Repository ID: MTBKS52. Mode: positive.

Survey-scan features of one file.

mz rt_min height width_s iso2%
157.084 16.46 1.3e1 6 -
614.198 16.46 1.1e1 6 -
554.564 16.47 2.5e1 11 -
635.632 16.47 2.3e1 2 -
512.519 16.47 1.8e1 6 -
244.893 16.47 9.1e0 6 -
559.520 16.47 8.1e0 7 -
492.441 16.47 7.1e0 4 -
560.526 16.48 1.9e1 4 -
508.496 16.48 1.5e1 6 -
359.235 16.48 1.4e1 7 -
546.496 16.48 1.4e1 4 -
696.667 16.48 9.1e0 5 -
550.539 16.49 2.8e1 8 -
563.544 16.49 1.8e1 2 -
608.617 16.50 3.1e1 17 -
588.562 16.50 2.1e1 6 -
601.535 16.50 1.3e1 4 -
615.179 16.50 1.1e1 4 -
173.083 16.50 8.1e0 7 -
102.087 16.51 2.1e1 8 -
609.610 16.51 1.1e1 5 -
553.533 16.52 1.4e1 4 -
663.504 16.52 1.3e1 5 -
537.547 16.52 1.0e1 5 -
110.022 16.52 6.1e0 4 -
494.811 16.52 1.5e1 7 -
147.934 16.52 9.8e0 3 -
112.110 16.52 8.6e0 3 -
273.170 16.53 3.1e1 9 -
182.190 16.53 2.7e1 3 -
620.622 16.53 2.4e1 6 -
540.544 16.53 1.9e1 6 -
569.471 16.53 7.4e0 6 -
629.603 16.53 7.1e0 5 -
624.208 16.54 1.7e1 3 -
215.128 16.54 1.6e1 3 -
100.086 16.54 9.2e0 4 -
556.589 16.55 1.3e1 6 -
142.994 16.55 7.1e0 5 -
